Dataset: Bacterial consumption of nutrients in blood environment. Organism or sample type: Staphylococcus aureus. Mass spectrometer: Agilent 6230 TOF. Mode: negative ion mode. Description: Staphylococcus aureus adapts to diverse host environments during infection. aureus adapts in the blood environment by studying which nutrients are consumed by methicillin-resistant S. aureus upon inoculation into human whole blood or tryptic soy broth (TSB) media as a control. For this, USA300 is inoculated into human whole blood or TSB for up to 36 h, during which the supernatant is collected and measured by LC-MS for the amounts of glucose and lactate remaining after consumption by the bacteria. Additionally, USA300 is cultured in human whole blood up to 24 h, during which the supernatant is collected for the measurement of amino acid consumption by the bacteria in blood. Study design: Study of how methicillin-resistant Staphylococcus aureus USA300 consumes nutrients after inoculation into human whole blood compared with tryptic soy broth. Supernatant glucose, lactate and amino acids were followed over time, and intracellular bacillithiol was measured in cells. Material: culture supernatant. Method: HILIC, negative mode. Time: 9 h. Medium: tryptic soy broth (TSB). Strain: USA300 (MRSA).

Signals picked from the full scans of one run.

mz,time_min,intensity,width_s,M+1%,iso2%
336.050,1.75,1.8e4,10,-,-
466.153,1.75,1.7e4,7,-,-
423.130,1.75,1.7e4,7,-,-
597.285,1.75,1.6e4,8,-,-
193.068,1.75,1.4e4,7,-,-
324.096,1.75,1.1e4,5,-,-
211.804,1.75,1.0e4,11,-,-
1054.872,1.75,6.8e3,6,-,-
478.207,1.77,3.3e4,8,-,-
431.175,1.77,3.1e4,4,-,-
173.835,1.77,2.9e4,8,-,-
491.177,1.77,2.4e4,4,-,-
287.002,1.77,1.7e4,19,-,-
443.188,1.77,1.7e4,5,-,-
175.837,1.77,1.5e4,8,-,-
346.112,1.77,1.3e4,4,-,-
583.262,1.77,9.0e3,8,-,-
493.165,1.77,9.0e3,9,-,-
508.212,1.78,3.9e4,6,-,-
397.143,1.78,3.7e4,4,-,-
322.098,1.78,3.0e4,5,-,-
173.055,1.78,2.3e4,6,-,-
484.205,1.78,2.2e4,4,-,-
298.138,1.78,2.2e4,6,-,-
419.167,1.78,2.0e4,5,-,-
290.087,1.78,1.8e4,5,-,-
162.838,1.78,1.8e4,8,-,-
202.092,1.78,1.6e4,4,-,-
201.801,1.78,1.6e4,7,-,-
462.027,1.78,1.5e4,6,-,-
84.976,1.78,1.1e4,12,-,-
193.815,1.78,7.6e3,4,-,-
1021.568,1.78,5.9e3,7,-,-
187.018,1.80,2.8e4,7,-,-
1053.871,1.80,2.8e4,14,-,-
160.841,1.80,1.8e4,8,-,-
374.146,1.80,1.8e4,5,-,-
449.175,1.80,1.7e4,4,-,-
232.764,1.80,1.5e4,5,-,-
796.312,1.80,1.5e4,7,-,-
265.058,1.82,3.8e4,12,-,-
882.279,1.82,1.4e4,5,-,-
535.109,1.83,4.8e4,3,-,-
935.339,1.83,4.3e4,4,-,-
404.997,1.83,4.1e4,3,-,-
620.930,1.83,3.7e4,3,-,-
844.240,1.83,2.7e4,4,-,-
599.123,1.83,2.7e4,7,-,-
759.224,1.83,2.5e4,4,-,-
856.226,1.83,2.1e4,4,38,-
330.050,1.83,1.9e4,4,-,-
953.348,1.83,1.8e4,4,-,-
124.958,1.83,9.3e3,9,-,-
1022.371,1.83,8.5e3,12,-,-
396.034,1.85,3.0e4,4,-,-
315.055,1.85,2.4e4,5,-,-
168.986,1.85,2.0e4,9,-,-
316.035,1.85,1.8e4,16,-,-
480.078,1.85,1.8e4,4,-,-
377.015,1.85,1.6e4,5,-,-
494.096,1.85,1.6e4,4,-,-
543.144,1.85,6.3e3,12,-,-
992.266,1.87,4.2e4,6,39,15
360.033,1.87,3.9e4,8,-,-
266.966,1.87,3.8e4,12,-,-
698.227,1.87,3.2e4,7,38,-
397.069,1.87,3.2e4,7,-,-
238.986,1.87,2.7e4,11,-,-
362.931,1.87,2.6e4,11,-,-
115.920,1.87,2.4e4,10,-,-
1090.242,1.87,2.3e4,6,41,-
541.157,1.87,2.2e4,11,49,-
487.124,1.87,2.0e4,8,-,-
511.162,1.87,1.8e4,7,-,-
585.104,1.87,1.8e4,4,-,-
142.928,1.87,1.6e4,11,-,-
133.923,1.87,1.4e4,10,-,-
436.148,1.87,1.4e4,11,-,-
670.171,1.87,1.3e4,8,-,-
444.090,1.87,1.3e4,7,-,-
476.107,1.87,1.1e4,5,-,-
271.031,1.87,1.0e4,5,-,-
505.245,1.87,9.6e3,10,-,-
742.038,1.87,8.8e3,5,-,-
1112.223,1.87,8.8e3,4,-,-
534.126,1.87,8.4e3,5,-,-
601.171,1.87,8.3e3,8,-,-
362.027,1.87,7.9e3,11,-,-
666.149,1.87,7.4e3,5,-,-
389.075,1.87,7.2e3,5,-,-
640.206,1.87,7.0e3,9,-,-
136.974,1.87,6.8e3,9,-,-
594.182,1.87,6.6e3,6,-,-
614.154,1.87,6.2e3,4,-,-
571.136,1.87,5.7e3,5,-,-
504.149,1.87,5.2e3,7,-,-
442.094,1.88,2.6e4,6,-,-
568.165,1.88,2.3e4,9,-,-
114.933,1.88,2.2e4,14,-,-
364.944,1.88,1.8e4,12,-,-
423.015,1.88,1.3e4,5,-,-
407.129,1.88,1.3e4,5,-,-
210.032,1.88,1.2e4,11,-,-
658.173,1.88,1.1e4,8,-,-
796.208,1.88,1.1e4,4,-,-
383.097,1.88,1.0e4,4,-,-
491.230,1.88,9.4e3,8,-,-
375.110,1.88,9.1e3,7,-,-
116.926,1.88,7.8e3,10,-,-
326.043,1.88,7.1e3,6,-,-
458.012,1.88,7.0e3,8,-,-
414.085,1.88,6.0e3,8,-,-
1065.925,1.90,2.4e4,10,-,-
544.994,1.90,1.7e4,10,-,-
1158.987,1.90,1.2e4,10,31,-
399.081,1.90,9.3e3,8,-,-
223.043,1.90,8.9e3,7,-,-
130.930,1.90,7.5e3,9,-,-
460.103,1.90,7.2e3,9,-,-
193.026,1.90,6.9e3,9,-,-
180.983,1.90,6.9e3,8,-,-
1037.989,1.90,5.8e3,9,-,-
644.167,1.90,5.7e3,10,-,-
513.148,1.90,5.4e3,8,-,-
409.144,1.92,4.1e4,14,21,-
343.028,1.92,3.3e4,7,-,-
283.032,1.92,3.2e4,9,18,-
386.034,1.92,3.1e4,10,-,-
501.138,1.92,2.1e4,8,29,-
497.160,1.92,2.0e4,9,-,-
459.170,1.92,1.8e4,7,-,-
642.971,1.92,1.7e4,10,-,-
439.122,1.92,1.1e4,7,-,-
557.137,1.92,1.1e4,9,-,-
267.056,1.92,1.0e4,8,-,-
185.054,1.92,8.4e3,6,-,-
447.020,1.92,8.3e3,9,-,-
723.277,1.92,7.1e3,9,-,-
365.046,1.92,6.9e3,9,-,-
681.250,1.92,5.7e3,7,-,-
479.026,1.92,5.5e3,7,-,-
880.315,1.92,5.2e3,6,-,-
647.063,1.93,3.5e4,8,23,-
388.064,1.93,3.4e4,13,-,-
510.087,1.93,3.0e4,8,-,-
565.188,1.93,2.4e4,9,-,-
381.014,1.93,2.3e4,8,-,-
517.133,1.93,2.2e4,10,29,-
602.196,1.93,1.8e4,12,31,-
1056.965,1.93,1.6e4,13,-,-
672.151,1.93,1.5e4,7,-,-
271.992,1.93,1.3e4,9,-,-
197.894,1.93,9.1e3,11,-,-
621.181,1.93,7.3e3,8,-,-
596.209,1.93,6.1e3,11,-,-
290.086,1.93,6.1e3,7,-,-
1107.006,1.93,5.5e3,11,-,-
541.249,1.93,5.5e3,4,-,-
523.013,1.95,2.9e4,11,-,-
455.086,1.95,1.9e4,11,-,-
567.147,1.95,1.8e4,11,-,-
889.069,1.95,1.6e4,11,27,-
454.111,1.95,1.5e4,9,-,-
683.284,1.95,1.2e4,5,-,-
135.029,1.95,9.7e3,17,-,-
656.211,1.95,8.1e3,15,-,-
1003.295,1.95,7.0e3,6,-,-
323.062,1.95,7.0e3,9,-,-
791.094,1.95,5.5e3,8,-,-
1038.008,1.95,5.3e3,7,-,-
626.219,1.95,5.3e3,8,-,-
671.135,1.97,4.8e4,11,-,-
1125.340,1.97,3.7e4,9,48,19
987.046,1.97,2.6e4,12,26,16
554.175,1.97,1.6e4,10,-,-
212.910,1.97,1.5e4,16,-,-
1027.363,1.97,1.2e4,8,-,-
329.011,1.97,1.2e4,10,-,-
252.950,1.97,9.8e3,7,-,-
184.985,1.97,9.6e3,9,-,-
445.156,1.97,8.5e3,4,-,-
735.225,1.97,6.2e3,32,-,-
892.388,1.97,5.9e3,10,-,-
590.177,1.97,5.9e3,7,-,-
416.104,1.97,5.5e3,8,-,-
612.195,1.97,5.4e3,10,-,-
187.000,1.98,3.9e4,45,-,-
282.961,1.98,2.3e4,12,-,-
624.207,1.98,9.4e3,11,-,-
350.929,2.00,5.7e3,12,-,-
215.065,2.02,4.7e4,11,10,-
747.129,2.02,3.3e4,12,26,8
527.172,2.02,1.8e4,16,28,-
1085.024,2.02,1.8e4,15,30,19
891.385,2.02,1.1e4,12,-,-
414.865,2.02,6.8e3,6,-,-
380.938,2.02,6.3e3,14,-,-
431.141,2.02,5.9e3,9,-,-
368.086,2.03,7.2e3,13,-,-
965.063,2.05,2.0e4,11,-,-
